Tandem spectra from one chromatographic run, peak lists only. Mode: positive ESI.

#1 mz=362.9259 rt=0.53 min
85.0278,0.55; 91.0386,0.81; 99.0433,0.86; 103.0557,0.73; 109.0291,0.68; 112.0757,0.61; 120.0817,0.88; 127.0378,0.90; 145.0500,1.00; 163.0627,0.69; 166.0860,0.69; 191.0388,0.76; 262.0343,0.63; 347.0973,0.76

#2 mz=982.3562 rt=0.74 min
138.0571,0.12; 167.0326,0.07; 168.0669,0.17; 186.0774,0.10; 204.0874,0.75; 274.0919,1.00; 275.0951,0.12; 292.1037,0.43; 365.1125,0.10; 366.1392,0.56; 495.1850,0.11; 496.1819,0.07; 657.2328,0.26; 658.2426,0.12

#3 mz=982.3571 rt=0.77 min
138.0544,0.23; 167.0347,0.13; 168.0662,0.26; 186.0758,0.11; 197.0459,0.11; 204.0865,0.58; 215.0560,0.08; 274.0917,1.00; 275.0936,0.12; 292.1025,0.51; 366.1397,0.39; 495.1819,0.15; 657.2421,0.27; 658.2344,0.18

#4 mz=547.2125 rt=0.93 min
54.0443,0.06; 129.9944,0.08; 143.0695,0.06; 146.0590,0.15; 159.0916,0.07; 170.9839,0.07; 188.0713,1.00; 189.0729,0.15; 205.0983,0.34; 206.1279,0.07; 207.1052,0.06; 207.1281,0.07; 280.0411,0.09; 365.1051,0.08

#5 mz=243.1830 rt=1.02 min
84.0783,0.10; 99.0453,0.11; 101.0212,0.12; 102.0917,0.47; 123.1161,0.22; 124.0501,0.12; 127.0424,0.10; 128.1066,0.13; 129.0511,0.13; 144.0730,0.11; 145.0508,0.27; 146.0546,0.15; 154.9904,0.11; 202.1076,1.00

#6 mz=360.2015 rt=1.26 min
85.0313,0.21; 91.0394,0.14; 97.0268,0.13; 98.0311,0.15; 99.0427,0.12; 101.0278,0.10; 102.0908,1.00; 109.0306,0.11; 123.1162,0.37; 128.1073,0.13; 129.1052,0.13; 145.0497,0.30; 159.0306,0.16; 360.1989,0.31

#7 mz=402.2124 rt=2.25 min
81.0719,0.11; 100.0588,0.04; 101.0203,0.06; 102.0901,0.09; 123.1158,0.18; 145.0491,0.35; 146.0603,0.04; 162.0779,0.05; 202.1080,1.00; 203.1106,0.07; 248.9728,0.04; 339.0083,0.04; 353.1713,0.05; 402.2123,0.14

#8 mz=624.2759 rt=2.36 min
110.0702,0.03; 245.9380,0.02; 329.9576,0.02; 331.9484,0.03; 393.9714,0.09; 413.9778,0.03; 415.9708,0.03; 455.9881,0.03; 457.9838,0.03; 475.9951,0.05; 477.9882,0.08; 540.0057,0.20; 558.0135,0.08; 622.0281,1.00

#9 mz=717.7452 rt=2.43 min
84.0440,0.48; 133.0618,1.00; 179.0932,0.51; 232.1293,0.42; 308.1319,0.38; 336.1308,0.75; 425.6837,0.52; 430.6723,0.41; 449.2147,0.42; 504.1959,0.29; 539.1955,0.36; 544.1844,0.52; 564.2328,0.54; 662.2144,0.29

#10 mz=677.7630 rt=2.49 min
102.0556,0.43; 133.0614,1.00; 199.0707,0.20; 207.0862,0.42; 215.0998,0.24; 217.0844,0.20; 229.1136,0.21; 232.1288,0.43; 290.1209,0.21; 305.0656,0.27; 336.1325,0.25; 449.2168,0.20; 564.2386,0.33; 633.2597,0.30

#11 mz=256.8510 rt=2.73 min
81.0691,0.11; 84.0816,0.20; 95.0859,0.09; 99.0430,0.19; 100.0489,0.06; 102.0917,1.00; 103.0957,0.09; 108.0922,0.10; 123.1163,0.50; 128.1079,0.21; 145.0506,0.46; 146.0556,0.08; 202.1066,0.62; 203.1124,0.08

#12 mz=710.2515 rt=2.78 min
129.1028,0.38; 130.0862,0.51; 136.0776,0.82; 147.1135,0.65; 173.1300,0.31; 268.0933,0.56; 296.0857,0.36; 310.1750,1.00; 311.1780,0.32; 328.1134,0.30; 425.1293,0.44; 540.2650,0.62; 582.7538,0.36; 661.2646,0.43

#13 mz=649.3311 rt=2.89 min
110.0700,0.50; 130.0515,0.44; 136.0784,0.55; 147.0774,0.61; 169.1339,0.26; 197.1266,0.26; 213.0871,0.73; 248.1249,1.00; 249.1319,0.29; 294.1531,0.24; 298.1730,0.24; 332.1824,0.29; 357.1741,0.24; 367.1671,0.27

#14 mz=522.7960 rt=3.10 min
110.0712,0.65; 169.0988,0.11; 169.1340,0.11; 183.1493,1.00; 184.1527,0.14; 211.1441,0.44; 252.1087,0.39; 282.1827,0.23; 308.1853,0.14; 316.1865,0.11; 334.1895,0.15; 365.2044,0.14; 379.1706,0.11; 448.2285,0.16

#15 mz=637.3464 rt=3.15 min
110.0708,0.41; 119.0811,0.93; 156.0765,0.48; 183.1484,0.69; 195.0762,0.38; 211.1448,0.66; 230.1148,0.48; 231.1122,0.33; 311.0791,1.00; 353.0870,0.99; 365.2108,0.52; 448.2275,0.51; 473.1310,1.00; 635.1841,0.46

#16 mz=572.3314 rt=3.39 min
110.0716,0.49; 183.1495,1.00; 184.1530,0.11; 205.1187,0.11; 211.1446,0.48; 252.1095,0.30; 282.1811,0.25; 308.1837,0.22; 365.2052,0.34; 365.7066,0.12; 413.7316,0.11; 448.2300,0.14; 478.3012,0.12; 519.2661,0.14

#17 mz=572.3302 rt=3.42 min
110.0718,0.50; 183.1497,1.00; 184.1540,0.13; 205.1188,0.12; 211.1448,0.56; 212.1475,0.17; 252.1095,0.35; 282.1803,0.34; 308.1841,0.14; 365.2043,0.25; 405.2212,0.14; 448.2249,0.30; 478.3032,0.15; 519.2664,0.23

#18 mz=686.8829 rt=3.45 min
110.0711,0.33; 118.0882,0.36; 119.0820,1.00; 183.1507,0.59; 195.0798,0.52; 202.1201,0.33; 205.1189,0.49; 211.1431,0.44; 230.1131,0.89; 252.1086,0.65; 282.1841,0.42; 365.7085,0.53; 448.2286,0.36; 456.2806,0.34

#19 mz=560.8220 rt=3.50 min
115.0884,0.23; 132.1008,0.17; 155.1178,0.13; 182.1280,0.12; 183.1142,0.28; 183.1493,0.24; 198.1253,0.41; 200.1404,0.20; 210.1217,0.15; 226.1195,1.00; 227.1191,0.24; 233.1494,0.18; 436.2522,0.23; 458.2630,0.14

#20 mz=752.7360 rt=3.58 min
136.0757,0.89; 169.1318,0.36; 183.1494,0.68; 198.1240,0.26; 211.1441,0.89; 212.1473,0.26; 226.1180,1.00; 226.1546,0.30; 227.1031,0.31; 283.1281,0.29; 310.2108,0.37; 340.1880,0.34; 452.2114,0.24; 535.3348,0.24

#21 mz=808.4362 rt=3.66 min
101.0693,0.59; 110.0712,0.77; 136.0765,0.56; 169.1356,0.65; 183.1489,0.81; 197.1270,0.81; 211.1442,0.62; 230.1147,0.61; 280.1658,0.84; 282.1829,0.77; 426.2334,1.00; 427.7085,0.54; 476.2363,0.83; 691.3474,0.79

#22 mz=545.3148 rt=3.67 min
101.0717,0.48; 110.0708,0.37; 129.1033,0.45; 156.0780,0.87; 183.1508,0.39; 185.0928,0.40; 185.1668,0.46; 226.1180,1.00; 226.1557,0.47; 227.1194,0.41; 354.1795,0.38; 383.1981,0.51; 400.2272,0.35; 453.2421,0.35

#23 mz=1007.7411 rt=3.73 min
101.0731,0.38; 136.0760,0.29; 169.1324,0.30; 172.0738,0.31; 182.0798,0.60; 213.0862,0.66; 268.1682,0.33; 323.1713,0.58; 357.1781,0.28; 502.2622,0.40; 503.2643,0.28; 824.4314,1.00; 825.4305,0.48; 903.5053,0.38

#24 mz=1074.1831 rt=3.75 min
136.0741,0.11; 138.0581,0.27; 183.1492,0.22; 186.0818,0.18; 189.1236,0.14; 204.0856,0.46; 211.1473,0.29; 215.1421,0.11; 243.1080,0.14; 286.1768,1.00; 366.1369,0.13; 401.2448,0.13; 482.2687,0.12; 1055.2114,0.12

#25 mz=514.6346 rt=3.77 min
129.1025,0.34; 138.0543,0.24; 166.0843,0.24; 169.1324,0.23; 171.1140,0.38; 187.1415,0.24; 197.1043,0.45; 197.1258,0.26; 214.1312,0.59; 263.1381,1.00; 296.1763,0.30; 313.1960,0.31; 416.2420,0.30; 444.2398,0.40

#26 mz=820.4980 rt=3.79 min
115.0872,0.28; 136.0754,0.24; 169.1346,0.41; 171.1485,0.90; 197.1290,0.25; 198.1262,0.31; 199.1444,0.75; 200.1448,0.26; 211.1427,0.25; 226.1195,1.00; 227.1069,0.35; 268.1653,0.24; 312.2287,0.23; 354.1798,0.25

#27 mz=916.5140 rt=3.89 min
183.1498,0.09; 198.1242,0.24; 226.1199,0.70; 227.1224,0.11; 248.1263,0.13; 327.1673,0.13; 328.1514,0.09; 345.1771,1.00; 346.1809,0.15; 379.1959,0.13; 478.2632,0.11; 555.3145,0.12; 696.4128,0.10; 697.3704,0.12

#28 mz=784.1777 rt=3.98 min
110.0722,0.74; 132.0768,0.62; 136.0760,0.61; 169.1329,0.60; 183.1496,0.78; 205.1186,0.70; 243.1087,0.97; 252.1100,0.58; 280.1656,1.00; 282.1819,0.54; 365.2066,0.71; 372.1499,0.86; 448.2306,0.60; 485.2372,0.62

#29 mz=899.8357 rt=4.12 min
129.1033,0.34; 181.0996,0.29; 199.1079,0.27; 217.1346,0.42; 226.1189,0.54; 226.1550,0.94; 339.2029,0.27; 507.2234,0.65; 573.3250,1.00; 574.3279,0.27; 640.3768,0.62; 640.8821,0.35; 753.4454,0.32; 899.8300,0.37

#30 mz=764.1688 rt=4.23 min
86.0948,0.61; 120.0807,1.00; 129.1034,0.81; 133.0611,0.69; 136.0774,0.55; 197.1292,0.58; 217.1323,0.65; 226.1167,0.72; 227.0656,0.43; 244.0936,0.33; 245.1290,0.59; 339.2021,0.39; 444.2402,0.37; 507.2204,0.55

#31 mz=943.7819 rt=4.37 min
136.0762,0.28; 183.1513,0.42; 197.1291,0.26; 211.1436,0.40; 217.1363,0.24; 226.1189,0.38; 228.1341,0.37; 233.1291,0.87; 261.1235,1.00; 279.1328,0.25; 299.1719,0.34; 323.1701,0.29; 376.1870,0.74; 377.1903,0.22

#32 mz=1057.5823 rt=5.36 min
126.0553,0.25; 129.1005,0.17; 136.0768,0.20; 138.0551,1.00; 159.0905,0.19; 168.0662,0.61; 186.0753,0.23; 197.1273,0.17; 204.0874,0.72; 211.1469,0.32; 226.1206,0.23; 274.0920,0.19; 366.1397,0.72; 436.2569,0.16

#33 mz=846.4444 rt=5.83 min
107.0854,0.02; 111.0438,0.02; 119.0861,1.00; 120.0882,0.12; 129.0548,0.06; 135.0806,0.42; 136.0840,0.04; 147.0654,0.06; 281.1391,0.25; 282.1418,0.04; 295.1169,0.02; 415.2117,0.60; 416.2144,0.17; 437.1941,0.17

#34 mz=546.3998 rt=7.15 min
104.1070,0.24; 133.0869,0.08; 135.0816,0.05; 146.9810,0.35; 147.0820,0.08; 176.9895,0.05; 247.2072,0.08; 291.2321,0.10; 341.3025,0.24; 443.2568,0.07; 461.2584,0.08; 487.2785,1.00; 488.2827,0.27; 489.2794,0.08

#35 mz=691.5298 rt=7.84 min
240.1298,0.03; 241.0228,0.06; 241.1267,0.02; 243.0181,0.03; 313.2736,0.03; 359.2466,0.03; 360.2448,0.02; 379.2633,0.03; 405.2164,0.03; 435.2879,0.03; 453.2994,0.03; 461.2396,0.02; 479.2501,0.02; 691.5288,1.00

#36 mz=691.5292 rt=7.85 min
118.0934,0.05; 162.1214,0.05; 184.0734,0.06; 253.9093,0.06; 277.8272,0.06; 311.1489,0.05; 313.2697,0.05; 333.2390,0.05; 351.2547,0.09; 359.2436,0.07; 405.2166,0.06; 435.2922,0.05; 453.2943,0.06; 691.5286,1.00

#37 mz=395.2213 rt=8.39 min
116.9731,0.36; 131.0003,0.27; 158.9950,0.37; 167.0383,0.26; 170.9946,0.47; 173.0109,0.29; 174.9900,1.00; 176.9891,0.29; 181.0544,0.31; 185.0110,0.23; 187.0021,0.22; 189.0064,0.80; 199.0278,0.22; 203.0206,0.26

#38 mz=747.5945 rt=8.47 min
341.3080,0.01; 363.2880,0.01; 387.2699,0.01; 407.2948,0.02; 408.2964,0.01; 463.3219,0.02; 481.3308,0.02; 747.5958,1.00

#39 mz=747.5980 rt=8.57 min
184.0747,0.01; 267.2713,0.01; 341.3109,0.02; 387.2784,0.01; 388.7690,0.01; 391.3167,0.01; 407.2961,0.02; 408.3045,0.01; 433.2478,0.01; 441.3401,0.01; 480.3362,0.01; 481.3365,0.02; 605.5544,0.01; 747.5983,1.00

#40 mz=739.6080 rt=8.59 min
86.0941,0.08; 109.0998,0.08; 184.0762,0.17; 206.8723,0.07; 247.0587,0.08; 253.0563,0.07; 265.1410,0.08; 321.2387,0.08; 344.8960,0.08; 381.3003,1.00; 382.3054,0.35; 391.9011,0.10; 468.7772,0.08; 699.4897,0.08

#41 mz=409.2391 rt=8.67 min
116.9748,0.32; 131.0001,0.49; 158.9962,0.39; 160.9948,0.29; 170.9976,0.31; 173.0141,0.37; 174.9902,1.00; 184.0750,0.30; 189.0094,0.80; 195.0712,0.28; 199.0270,0.31; 213.0463,0.35; 223.1018,0.28; 327.1922,0.26

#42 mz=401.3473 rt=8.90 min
95.0879,0.31; 123.1223,0.18; 131.0903,0.18; 135.1220,0.20; 143.0844,0.18; 147.1185,0.34; 149.1372,0.18; 165.1677,0.19; 171.1208,0.21; 175.1173,0.28; 184.0787,0.26; 365.3313,0.22; 383.3333,0.28; 401.3474,1.00

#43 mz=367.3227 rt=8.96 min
84.0792,0.08; 93.0677,0.06; 102.0924,0.07; 108.0913,0.09; 110.1074,0.09; 149.1409,0.07; 168.0844,0.07; 193.1251,0.08; 203.0566,0.06; 302.0880,0.07; 309.2787,0.07; 329.2450,0.07; 365.1085,0.15; 367.3209,1.00

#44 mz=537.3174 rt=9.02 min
147.9691,0.11; 166.0911,0.11; 191.1506,0.10; 207.1342,0.10; 242.2909,0.11; 272.1158,0.13; 277.8443,0.10; 297.2956,0.11; 303.2063,0.10; 334.2394,0.11; 367.1192,0.11; 529.3895,0.10; 535.5176,0.10; 537.3176,1.00

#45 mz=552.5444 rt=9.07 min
83.0876,0.10; 88.0786,0.10; 162.9074,0.11; 184.8956,0.13; 195.1071,0.08; 269.9565,0.08; 270.2848,0.63; 271.2871,0.17; 298.3110,0.13; 309.2835,1.00; 310.2870,0.19; 370.3333,0.09; 550.6408,0.21; 552.5443,0.84

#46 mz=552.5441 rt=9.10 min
88.0764,0.10; 95.0874,0.10; 105.0002,0.09; 106.0845,0.10; 161.0984,0.09; 270.2310,0.11; 270.2830,0.57; 271.2884,0.13; 281.2890,0.09; 288.2977,0.11; 299.3123,0.09; 309.2840,0.61; 550.6386,0.28; 552.5422,1.00

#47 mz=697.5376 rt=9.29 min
146.9844,0.19; 252.2336,0.12; 264.2659,0.07; 365.1054,0.06; 475.4785,0.06; 514.4683,1.00; 514.5363,0.07; 515.4710,0.42; 638.4626,0.69; 639.4697,0.23; 640.4700,0.13; 694.5385,0.21; 695.5369,0.15; 697.5368,0.24

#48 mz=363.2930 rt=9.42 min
83.0855,0.83; 123.0785,0.56; 125.0091,0.75; 139.1080,0.59; 149.8223,0.57; 184.8888,0.88; 194.1137,0.75; 201.0346,0.63; 203.0515,1.00; 205.0371,0.65; 229.1925,0.68; 256.9089,0.68; 301.1437,0.65; 317.2423,0.57

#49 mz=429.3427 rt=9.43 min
101.0738,0.09; 123.9807,0.10; 135.1309,0.11; 189.0058,0.14; 271.2424,0.09; 275.0799,0.09; 317.2184,0.19; 333.1161,0.08; 349.2527,0.10; 371.1512,0.08; 385.3080,0.08; 427.2577,0.08; 427.3870,0.08; 429.3420,1.00

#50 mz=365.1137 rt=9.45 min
94.8551,0.11; 115.0567,0.09; 115.0781,0.09; 137.1162,0.09; 147.1248,0.10; 175.1485,0.09; 176.1101,0.09; 184.8922,0.13; 208.7582,0.13; 239.1744,0.09; 264.2718,0.10; 303.2370,0.09; 347.1145,0.10; 365.1118,1.00

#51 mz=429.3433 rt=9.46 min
102.0978,0.16; 119.0897,0.24; 146.9178,0.17; 148.1468,0.12; 249.2615,0.12; 273.1642,0.14; 280.0015,0.12; 312.3038,0.12; 318.2229,0.12; 351.0611,0.12; 365.1165,0.13; 383.1927,0.13; 391.2859,0.16; 429.3431,1.00

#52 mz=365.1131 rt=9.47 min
91.0529,0.11; 97.0681,0.24; 119.0861,0.11; 121.1074,0.14; 163.1800,0.13; 235.1187,0.11; 243.1137,0.13; 295.3170,0.11; 324.3765,0.11; 333.2915,0.22; 333.3562,0.20; 347.1612,0.11; 347.2946,0.11; 365.1125,1.00

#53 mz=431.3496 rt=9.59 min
111.1162,0.05; 145.0986,0.05; 159.0808,0.07; 184.8923,0.05; 189.1658,0.05; 213.0072,0.05; 233.0756,0.06; 256.2652,0.05; 320.1550,0.05; 329.2420,0.06; 365.1047,0.21; 429.3315,0.11; 429.3807,0.05; 431.3494,1.00

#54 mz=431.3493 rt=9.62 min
75.9893,0.13; 158.9676,0.10; 165.0894,0.17; 179.0892,0.10; 182.1428,0.10; 203.0179,0.10; 212.1740,0.11; 295.1122,0.10; 297.2229,0.11; 358.9935,0.10; 365.1028,0.29; 391.2772,0.10; 429.2397,0.16; 431.3479,1.00

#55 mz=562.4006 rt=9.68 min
158.0817,0.05; 251.0446,0.08; 252.0497,0.05; 307.1095,0.53; 308.1145,0.07; 363.1715,1.00; 364.1741,0.32; 365.1840,0.06; 381.1817,0.05; 419.2350,0.39; 420.2362,0.23; 437.3535,0.04; 475.2955,0.15; 476.2993,0.06

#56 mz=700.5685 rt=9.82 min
108.0859,0.07; 119.0856,0.39; 120.0875,0.09; 121.1018,0.08; 135.0853,0.09; 184.0728,1.00; 185.0761,0.06; 236.2345,0.10; 252.2706,0.07; 263.1297,0.09; 264.2682,0.36; 365.1022,0.10; 680.4562,0.10; 698.4592,0.07

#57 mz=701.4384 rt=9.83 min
87.0432,0.01; 119.0870,0.01; 120.0883,0.01; 184.0736,0.15; 185.0780,0.01; 186.0786,0.01; 263.1314,0.02; 264.2661,0.02; 374.6589,0.01; 567.3666,0.01; 568.3759,0.01; 603.5356,0.01; 698.4384,0.01; 701.4372,1.00

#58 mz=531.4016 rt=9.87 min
103.0356,0.12; 107.0861,0.12; 124.0866,0.14; 158.9635,0.21; 160.9768,0.15; 173.0961,0.13; 265.1038,0.13; 321.2546,0.14; 325.2197,0.18; 365.1080,1.00; 366.1108,0.27; 448.3472,0.14; 529.4526,0.16; 531.4001,0.69

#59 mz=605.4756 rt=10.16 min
119.0870,0.13; 125.0940,0.16; 179.0651,0.14; 255.2256,0.12; 281.2605,0.16; 293.2076,0.50; 294.2152,0.14; 313.1966,0.13; 321.2368,0.13; 331.2164,0.12; 533.4881,0.13; 557.4551,0.15; 603.4509,0.24; 605.4718,1.00

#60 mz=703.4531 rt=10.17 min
89.0682,0.10; 95.9969,0.12; 147.0811,0.11; 184.0727,0.39; 206.1483,0.10; 508.3952,0.15; 533.4167,0.23; 534.4239,0.19; 699.4243,0.14; 700.4159,1.00; 700.5322,0.14; 701.4152,0.37; 701.5478,0.10; 703.4515,0.23

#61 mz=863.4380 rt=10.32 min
87.0423,0.04; 185.8881,0.05; 295.1460,0.04; 302.8661,0.04; 387.1472,0.05; 427.2564,0.04; 428.2508,0.05; 429.2504,0.07; 429.2928,0.05; 430.2533,0.04; 501.1907,0.05; 561.2534,0.05; 747.3031,0.04; 863.4371,1.00

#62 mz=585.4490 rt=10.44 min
282.1636,0.03; 306.1252,0.05; 342.2261,0.02; 362.1874,0.17; 363.1892,0.02; 418.2517,0.40; 419.2549,0.12; 474.3142,1.00; 475.3164,0.40; 476.3245,0.04; 478.1878,0.02; 530.3777,0.41; 531.3788,0.17; 585.4489,0.02

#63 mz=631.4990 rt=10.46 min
324.2134,0.05; 362.1887,0.07; 363.1958,0.06; 418.2534,0.21; 419.2538,0.06; 474.3138,1.00; 475.3166,0.25; 476.3177,0.06; 530.3778,0.75; 531.3806,0.32; 532.3857,0.07; 586.4398,0.45; 587.4445,0.15; 629.4843,0.05

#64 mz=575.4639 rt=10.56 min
95.0836,0.06; 128.9089,0.06; 133.0851,0.06; 143.1106,0.05; 165.0936,0.06; 177.1101,0.06; 210.0596,0.05; 227.2015,1.00; 228.2030,0.30; 229.2070,0.07; 307.2605,0.05; 573.3978,0.11; 573.4893,0.05; 575.4644,0.91

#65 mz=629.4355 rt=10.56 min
285.2515,0.09; 291.1945,0.09; 313.2711,0.21; 317.0214,0.08; 317.2101,0.13; 321.2361,0.10; 355.2929,0.09; 561.0736,0.08; 561.4474,1.00; 561.5319,0.10; 562.4516,0.52; 563.4555,0.16; 581.4869,0.12; 585.0443,0.10

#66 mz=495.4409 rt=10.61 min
48.9391,0.18; 95.0851,0.33; 97.0750,0.12; 99.0771,0.13; 109.1012,0.22; 110.1050,0.12; 123.1164,0.24; 125.0184,0.14; 149.0376,0.12; 211.2087,0.12; 235.0921,0.12; 257.2431,0.13; 321.1586,0.12; 495.4362,1.00

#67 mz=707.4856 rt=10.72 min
117.0545,0.10; 193.1207,0.08; 220.1850,0.09; 247.2122,0.17; 291.2437,0.13; 344.9716,0.09; 435.2072,0.09; 495.2690,0.09; 551.3192,0.11; 639.4961,1.00; 640.5002,0.59; 641.5050,0.14; 705.4699,0.12; 707.4878,0.16

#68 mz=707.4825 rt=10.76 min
133.0860,0.09; 163.1125,0.08; 247.2040,0.11; 282.2714,0.09; 338.2807,0.12; 495.2666,0.08; 519.3131,0.09; 549.5762,0.09; 599.2950,0.09; 639.4966,1.00; 639.6275,0.09; 640.4979,0.56; 641.4850,0.19; 672.4498,0.09

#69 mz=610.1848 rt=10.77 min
147.0647,0.21; 149.0485,0.38; 167.0570,0.32; 222.0843,0.22; 239.0938,0.68; 240.0966,0.42; 267.0026,0.24; 281.0505,0.36; 285.0103,0.53; 299.0608,0.54; 355.0703,1.00; 356.0752,0.44; 357.0743,0.23; 418.9955,0.33

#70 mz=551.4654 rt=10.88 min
99.0812,0.06; 133.9729,0.06; 203.0634,0.06; 221.1035,0.08; 228.2094,0.06; 256.2431,0.08; 273.1884,0.06; 296.3398,0.06; 311.2966,0.11; 321.1731,0.06; 341.2783,0.06; 385.1754,0.06; 531.2780,0.06; 551.4636,1.00

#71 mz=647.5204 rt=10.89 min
106.0725,0.08; 123.0394,0.07; 134.1041,0.07; 181.0635,0.07; 202.9360,0.07; 206.7855,0.08; 246.9669,0.07; 334.8714,0.07; 343.2240,0.09; 378.1232,0.08; 477.0315,0.08; 581.4559,0.18; 645.5117,0.08; 647.5226,1.00

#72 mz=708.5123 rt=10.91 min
439.2036,0.21; 440.2027,0.06; 495.2674,0.79; 496.2698,0.27; 497.2731,0.04; 551.3291,0.98; 552.3323,0.36; 553.3393,0.07; 607.3925,1.00; 608.3954,0.50; 609.3987,0.09; 663.4545,0.78; 664.4581,0.38; 665.4647,0.09

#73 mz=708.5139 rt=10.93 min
439.2046,0.19; 440.2090,0.07; 495.2682,0.82; 496.2703,0.24; 497.2729,0.05; 551.3303,1.00; 552.3331,0.35; 553.3351,0.09; 607.3927,0.94; 608.3950,0.46; 609.3984,0.09; 663.4564,0.88; 664.4583,0.36; 665.4612,0.09

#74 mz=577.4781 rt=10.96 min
113.0582,0.06; 192.1044,0.05; 199.0907,0.05; 293.1268,0.05; 299.1924,0.04; 341.2106,0.04; 346.1339,0.05; 403.2326,0.05; 471.4575,0.05; 501.7321,0.05; 506.5704,0.05; 575.4086,0.05; 575.5370,0.05; 577.4763,1.00

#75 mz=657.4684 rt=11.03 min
147.1143,0.09; 165.0966,0.09; 186.1136,0.09; 192.0698,0.10; 247.2483,0.09; 355.3087,0.09; 416.2516,0.08; 509.3286,0.10; 584.5841,0.09; 588.3586,0.14; 589.4797,1.00; 589.5509,0.12; 590.4836,0.31; 655.5643,0.11

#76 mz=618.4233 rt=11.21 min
65.0886,0.50; 91.0550,0.52; 123.1191,0.56; 127.9858,0.50; 170.9850,0.45; 239.1458,0.81; 247.2080,0.78; 247.9308,0.47; 248.2126,0.60; 273.2254,0.48; 291.2427,1.00; 336.9491,0.57; 397.2231,0.44; 569.4633,0.50

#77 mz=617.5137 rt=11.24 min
115.0756,0.04; 121.0649,0.04; 211.0953,0.04; 237.1141,0.05; 239.1500,0.05; 247.2057,0.05; 248.2053,0.05; 267.0981,0.04; 269.2499,0.05; 334.2529,0.04; 411.2332,0.03; 447.2620,0.04; 615.4946,0.03; 617.5118,1.00

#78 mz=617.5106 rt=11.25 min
117.0544,0.06; 121.1034,0.08; 139.1106,0.06; 143.1059,0.06; 155.0795,0.06; 193.1149,0.05; 247.2009,0.08; 393.9672,0.06; 435.3008,0.06; 528.3760,0.06; 573.3427,0.05; 615.4191,0.05; 615.4999,0.14; 617.5103,1.00

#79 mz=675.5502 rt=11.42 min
176.1402,0.11; 177.1125,0.13; 181.0468,0.15; 283.1845,0.10; 307.2682,0.21; 308.2866,0.11; 309.2625,0.12; 389.1833,0.11; 541.4241,0.11; 565.3637,0.18; 604.4815,0.10; 604.5093,0.12; 672.4744,0.10; 675.5541,1.00

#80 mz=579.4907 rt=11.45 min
107.9680,0.12; 143.1007,0.11; 271.1211,0.17; 300.2453,0.10; 327.2324,0.16; 349.2031,0.12; 365.1158,0.12; 373.2168,0.15; 383.2759,0.10; 514.6605,0.14; 530.2540,0.11; 547.5306,0.10; 576.5302,0.09; 579.4930,1.00

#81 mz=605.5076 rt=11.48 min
148.9831,0.05; 248.0951,0.04; 268.1120,0.05; 285.1537,0.04; 299.1032,0.04; 301.2109,0.05; 327.2240,0.10; 349.1628,0.04; 415.3177,0.06; 532.2937,0.05; 540.9924,0.05; 602.5165,0.05; 603.4359,0.06; 605.5084,1.00

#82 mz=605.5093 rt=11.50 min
91.0697,0.06; 186.1049,0.08; 233.0145,0.08; 241.2177,0.07; 307.1290,0.07; 327.2283,0.13; 354.9554,0.07; 373.2404,0.09; 376.8398,0.07; 427.1575,0.07; 430.3228,0.06; 473.1522,0.07; 603.4154,0.26; 605.5121,1.00

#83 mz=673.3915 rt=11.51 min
177.1205,0.09; 283.2620,0.30; 364.2743,0.40; 395.2106,0.09; 410.1649,0.11; 441.2935,0.10; 506.2272,0.12; 603.4942,0.11; 616.3269,0.12; 617.3313,0.10; 632.3639,1.00; 633.3694,0.44; 634.3658,0.52; 635.3644,0.16

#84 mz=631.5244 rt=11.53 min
99.0850,0.06; 133.0872,0.05; 137.0550,0.04; 153.0538,0.04; 195.1201,0.06; 239.1508,0.05; 269.2432,0.04; 305.2572,0.05; 308.2731,0.05; 310.2728,0.04; 473.2998,0.05; 487.3101,0.06; 589.3460,0.04; 631.5257,1.00

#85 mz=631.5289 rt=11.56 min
122.0951,0.06; 133.0846,0.11; 151.1026,0.07; 165.1295,0.07; 199.1279,0.06; 237.1140,0.06; 239.2369,0.07; 250.1633,0.09; 283.2621,0.10; 284.2655,0.06; 538.1584,0.06; 541.5393,0.08; 587.5234,0.08; 631.5258,1.00

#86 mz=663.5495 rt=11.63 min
127.0845,0.07; 155.1038,0.08; 163.1108,0.07; 195.1250,0.07; 207.1333,0.06; 309.2641,0.06; 310.2843,0.18; 311.2915,0.13; 319.1689,0.06; 345.1547,0.07; 359.1728,0.06; 550.3109,0.07; 551.3326,0.07; 663.5522,1.00

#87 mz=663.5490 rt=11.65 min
109.1007,0.05; 115.0708,0.04; 117.0518,0.05; 133.0901,0.04; 169.0757,0.04; 205.0984,0.05; 249.1342,0.05; 279.1463,0.05; 297.1085,0.05; 310.2863,0.09; 439.1895,0.05; 495.2551,0.04; 548.5400,0.04; 663.5488,1.00

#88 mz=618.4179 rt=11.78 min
115.0714,0.27; 185.0600,0.31; 209.1188,0.31; 211.0912,0.33; 247.2096,1.00; 291.2331,0.50; 303.7079,0.28; 309.2769,0.56; 310.2794,0.49; 313.2707,0.29; 335.2570,0.28; 437.3252,0.33; 538.4772,0.30; 588.2711,0.33

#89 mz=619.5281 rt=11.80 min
115.0736,0.07; 121.0650,0.07; 127.1480,0.07; 151.1492,0.07; 166.1019,0.07; 184.9518,0.09; 265.2466,0.07; 310.2838,0.07; 423.2238,0.07; 448.2595,0.10; 476.0422,0.08; 617.4204,0.17; 617.4567,0.07; 619.5291,1.00

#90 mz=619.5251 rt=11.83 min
95.0854,0.04; 133.9771,0.04; 159.1081,0.04; 165.0909,0.04; 205.1018,0.04; 209.1198,0.04; 247.2037,0.04; 291.2383,0.05; 337.2755,0.04; 357.1872,0.04; 375.1630,0.04; 479.8693,0.04; 617.4202,0.06; 619.5265,1.00

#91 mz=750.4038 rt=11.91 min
693.3429,0.03; 709.3801,1.00; 710.3818,0.49; 711.3792,0.44; 712.3816,0.17; 713.3885,0.04

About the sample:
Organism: Homo sapiens
MS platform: maXis
Method: RPLC positive mode, maXis impact HD
Material: breast milk
Study: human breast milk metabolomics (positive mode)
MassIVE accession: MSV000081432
